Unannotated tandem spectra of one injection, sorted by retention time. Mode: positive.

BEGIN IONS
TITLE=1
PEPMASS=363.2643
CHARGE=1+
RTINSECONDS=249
363.2646 100
346.2408 2
346.1687 1
346.1292 3
345.1359 4
318.1358 2
317.1404 2
299.1279 2
257.1183 2
239.1064 1
229.1231 2
183.1169 2
173.0963 2
171.1168 1
148.1123 2
124.1119 1
109.0647 2
93.0699 1
END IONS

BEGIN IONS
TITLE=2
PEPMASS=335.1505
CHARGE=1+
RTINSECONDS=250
335.1511 100
318.1357 30
318.0983 16
317.1410 29
303.1322 19
290.1397 21
271.1324 26
243.1379 18
229.1216 24
215.1073 19
187.1117 20
185.0956 16
173.0962 16
157.1013 17
142.0868 20
125.0595 19
119.0854 18
109.0645 17
END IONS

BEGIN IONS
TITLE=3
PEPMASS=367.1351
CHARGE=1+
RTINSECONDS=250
353.1562 59
353.1235 62
352.1428 67
351.1451 60
335.1495 100
335.1123 93
333.1351 49
317.1383 61
307.1173 55
305.1385 51
289.1429 64
289.1068 49
287.1278 56
271.1331 54
245.1169 48
243.1381 48
227.0892 90
203.1063 51
END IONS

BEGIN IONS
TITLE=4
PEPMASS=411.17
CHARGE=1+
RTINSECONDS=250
395.1816 45
395.1271 68
394.1544 50
393.1602 51
377.1656 56
377.1201 100
375.1451 46
359.1503 62
359.1140 49
349.1283 74
347.1130 45
331.1545 61
331.1173 78
329.1382 47
313.1426 51
313.1064 45
285.1121 50
241.1221 45
END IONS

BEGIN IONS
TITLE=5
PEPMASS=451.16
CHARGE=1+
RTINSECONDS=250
451.1567 100
447.3493 35
434.1880 21
434.1425 20
433.1469 33
417.1572 29
417.1161 23
389.1601 20
371.1498 28
369.1718 21
369.1320 22
327.1227 23
325.1441 21
281.1160 24
269.1161 20
253.1217 23
225.1277 27
109.0648 20
END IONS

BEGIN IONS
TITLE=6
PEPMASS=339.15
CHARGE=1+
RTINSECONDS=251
323.1512 46
322.1303 100
321.1359 86
305.1383 49
304.1207 39
303.1227 44
294.1355 42
276.1248 47
275.1283 69
259.1323 46
257.1165 42
229.1219 40
215.1072 44
187.1119 51
173.0963 47
166.0863 42
161.0959 39
128.0404 39
END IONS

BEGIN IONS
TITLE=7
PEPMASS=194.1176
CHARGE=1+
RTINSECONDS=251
194.1174 100
177.0897 4
149.0961 5
149.0598 3
136.0474 8
135.0801 4
135.0440 53
107.0854 2
107.0490 4
93.0699 2
END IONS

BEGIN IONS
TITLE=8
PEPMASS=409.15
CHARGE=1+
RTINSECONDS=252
409.1448 100
393.1577 30
392.1817 21
392.1365 23
391.1380 38
375.1451 36
374.1675 20
373.1259 22
357.1333 22
347.1502 30
346.1305 22
345.1337 32
329.1385 24
327.1220 22
299.1275 19
285.1117 25
271.1328 19
257.1164 23
END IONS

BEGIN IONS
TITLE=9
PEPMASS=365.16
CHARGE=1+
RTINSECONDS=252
365.1604 100
348.1463 54
347.1495 31
347.1125 28
329.1388 23
320.1513 25
319.1201 22
302.1418 23
301.1432 31
283.1322 21
241.1229 23
229.1226 27
227.1065 26
213.1280 23
199.1119 22
185.0965 22
171.1165 24
157.1014 26
END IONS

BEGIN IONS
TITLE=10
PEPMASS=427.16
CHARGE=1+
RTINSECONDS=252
411.1749 63
393.1612 90
393.1094 85
392.1373 48
375.1454 100
375.1054 52
365.1199 40
357.1332 47
347.1497 69
347.1119 57
329.1382 68
329.1012 38
301.1425 41
301.1070 42
273.1118 38
257.1170 45
255.1367 37
215.1067 41
END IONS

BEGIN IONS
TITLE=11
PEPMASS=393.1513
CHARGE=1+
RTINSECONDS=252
393.1541 100
376.1798 12
376.1398 26
375.1445 26
375.1067 11
359.1499 13
357.1333 17
348.1446 15
330.1362 11
329.1391 17
311.1280 15
287.1271 11
285.1484 11
273.1118 11
269.1179 13
241.1227 12
215.1073 11
95.0492 11
END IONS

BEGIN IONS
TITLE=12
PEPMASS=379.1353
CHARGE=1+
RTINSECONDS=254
379.1378 100
363.1441 16
362.1632 25
362.1219 23
361.1727 16
361.1281 33
343.1544 15
334.1660 14
334.1302 16
333.1341 18
317.1381 17
315.1234 23
287.1264 14
269.1173 15
227.1069 16
199.1112 15
173.0959 14
145.1010 14
END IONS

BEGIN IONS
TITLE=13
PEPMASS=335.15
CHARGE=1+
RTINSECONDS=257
335.1510 100
318.2056 16
318.1355 34
317.1423 32
303.1337 20
299.1301 15
290.1413 19
289.1448 18
271.1334 22
243.1374 19
229.1222 18
215.1067 18
187.1113 15
183.1173 14
173.0965 15
157.1010 15
145.1013 18
89.0599 16
END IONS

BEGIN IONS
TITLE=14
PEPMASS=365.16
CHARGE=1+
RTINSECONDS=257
365.1593 100
349.1289 23
348.1471 43
348.1097 17
347.1516 35
347.1135 24
330.1360 18
329.1391 20
303.1230 18
302.1404 19
301.1428 23
301.1075 19
283.1327 18
241.1217 24
229.1220 19
227.1083 17
213.1278 19
187.1116 18
END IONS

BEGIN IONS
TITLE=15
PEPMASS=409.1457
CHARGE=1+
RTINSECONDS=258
409.1429 100
393.1576 33
392.1317 28
391.1339 38
375.1446 44
373.1249 27
363.1449 26
357.1329 26
347.1506 26
346.1320 24
345.1339 32
329.1380 34
327.1226 26
317.1383 23
283.1323 24
271.1328 23
257.1161 22
241.1215 22
END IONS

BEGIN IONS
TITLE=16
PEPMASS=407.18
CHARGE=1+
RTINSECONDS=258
391.1359 92
390.1616 100
390.1180 49
389.1665 88
389.1146 79
372.1460 57
371.1495 68
361.1295 69
345.1322 70
344.1514 56
343.1180 81
325.1436 49
315.1225 62
297.1476 54
227.1071 48
211.1122 50
147.0805 50
109.0648 50
END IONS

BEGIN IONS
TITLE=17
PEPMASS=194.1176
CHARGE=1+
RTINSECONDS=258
194.1175 100
177.0905 3
153.0548 2
152.1067 3
149.0960 6
136.0475 6
135.0805 4
135.0439 52
121.0652 2
107.0855 3
107.0490 3
END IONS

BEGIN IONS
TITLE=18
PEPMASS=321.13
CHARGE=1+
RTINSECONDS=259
321.1336 100
304.1551 26
304.1183 31
303.1275 24
285.1122 14
277.1544 33
275.1299 14
257.1176 14
229.1229 20
215.1065 17
199.1115 14
187.1117 16
173.0960 13
161.0963 16
159.1167 17
157.1012 18
145.1010 14
143.0856 13
END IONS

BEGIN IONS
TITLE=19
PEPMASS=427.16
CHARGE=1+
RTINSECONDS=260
411.1671 41
411.1281 45
393.1604 86
393.1094 74
375.1452 100
375.0991 42
365.1187 46
363.1420 41
357.1335 62
347.1496 90
347.1116 56
329.1380 75
311.1265 43
301.1430 43
301.1060 41
283.1328 43
229.1224 40
215.1067 39
END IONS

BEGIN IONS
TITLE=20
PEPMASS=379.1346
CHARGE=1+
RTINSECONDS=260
379.1375 100
363.1467 19
362.1623 23
362.1214 19
361.1703 17
361.1264 32
345.1324 16
333.1340 17
317.1401 15
315.1220 31
287.1280 19
273.1123 15
271.1325 14
255.1387 14
227.1075 15
225.1276 16
199.1107 16
89.0599 15
END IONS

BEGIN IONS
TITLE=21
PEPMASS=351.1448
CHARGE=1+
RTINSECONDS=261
351.1434 100
335.1513 16
334.1663 20
334.1302 36
333.1343 36
315.1221 20
306.1347 16
305.1389 21
288.1252 17
287.1277 22
259.1333 15
243.1382 13
241.1223 18
227.1073 16
213.1266 13
203.1071 13
171.1170 14
157.1012 14
END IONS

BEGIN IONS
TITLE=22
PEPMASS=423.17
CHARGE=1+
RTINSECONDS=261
407.1260 74
406.1487 90
405.1581 100
389.1668 84
389.1156 83
387.1440 89
371.1552 64
361.1656 60
361.1250 70
360.1473 68
359.1498 63
345.1341 60
343.1547 74
341.1389 59
313.1421 58
299.1275 69
227.1068 59
185.0965 60
END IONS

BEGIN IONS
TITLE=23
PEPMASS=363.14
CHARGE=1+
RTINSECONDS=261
363.1433 100
346.2045 20
346.1677 15
346.1330 25
345.1727 14
345.1345 26
327.1233 13
318.1362 12
317.1399 20
300.1253 12
299.1273 21
271.1322 14
257.1177 14
229.1227 14
227.1067 15
157.1013 14
119.0856 14
95.0493 14
END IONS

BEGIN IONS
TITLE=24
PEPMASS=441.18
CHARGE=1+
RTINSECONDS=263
425.1393 38
424.1691 33
407.1731 36
407.1283 100
389.1672 45
389.1174 66
379.1361 34
371.1498 27
361.1657 33
361.1283 77
343.1508 36
343.1194 39
333.1331 28
317.1375 29
315.1220 36
299.1280 32
243.1015 28
203.1067 27
END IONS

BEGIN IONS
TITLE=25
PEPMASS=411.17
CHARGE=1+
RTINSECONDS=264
395.1273 66
394.1512 55
393.1567 65
377.1659 87
377.1183 100
376.1422 62
375.1443 54
359.1491 67
359.1121 62
349.1643 46
349.1263 50
347.1491 51
331.1541 71
331.1167 53
329.1381 60
313.1428 66
241.1229 47
189.0916 46
END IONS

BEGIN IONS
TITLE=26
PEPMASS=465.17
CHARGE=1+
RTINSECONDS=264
465.1764 100
448.1620 34
447.3493 44
447.1743 44
447.1190 22
430.1521 36
403.1385 32
402.1575 27
395.1503 15
383.1494 31
341.1385 22
295.1329 15
253.1214 25
111.0439 15
109.0649 32
97.0644 23
95.0491 34
83.0495 15
END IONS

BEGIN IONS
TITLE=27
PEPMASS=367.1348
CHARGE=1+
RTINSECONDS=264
367.1367 100
351.1447 56
350.1602 29
350.1242 37
349.1298 43
333.1325 50
331.1540 27
331.1171 32
321.1335 31
315.1217 28
305.1389 29
303.1224 45
287.1276 40
285.1120 32
259.1332 33
241.1220 27
229.1216 27
215.1062 27
END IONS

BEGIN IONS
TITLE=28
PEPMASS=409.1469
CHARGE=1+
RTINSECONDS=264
409.1430 100
393.1588 40
392.1814 26
392.1377 28
391.1367 55
375.1457 54
373.1255 26
363.1462 23
347.1486 25
345.1338 38
329.1375 37
299.1269 25
285.1117 23
271.1318 23
257.1170 24
229.1227 23
201.0908 22
157.1013 25
END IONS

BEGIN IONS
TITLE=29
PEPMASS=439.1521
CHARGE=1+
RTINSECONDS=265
439.1500 100
422.1409 43
405.1593 63
405.1156 53
403.1319 43
387.1438 71
377.1606 48
375.1457 35
359.1519 68
357.1338 56
341.1381 73
329.1381 41
315.1224 36
313.1430 53
301.1418 40
297.1112 38
267.1383 39
253.1238 44
END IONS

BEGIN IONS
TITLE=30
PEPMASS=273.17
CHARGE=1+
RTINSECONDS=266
273.1671 100
256.0989 2
213.1288 1
211.0615 1
208.9552 1
193.1230 1
191.1069 1
179.1062 1
173.0962 1
171.1167 1
161.0963 1
149.0962 1
119.0860 1
109.0648 2
99.0439 1
95.0490 1
86.0968 1
83.0493 1
END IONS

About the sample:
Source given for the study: environmental samples
Acquired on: Q Exactive
Preparation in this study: Seawater extracted on PPL solid-phase cartridges, eluted with methanol; LC-MS/MS in positive mode on a Q Exactive.
Run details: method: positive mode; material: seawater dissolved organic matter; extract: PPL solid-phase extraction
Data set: Marine DOM Hawaii K-Bay Survey
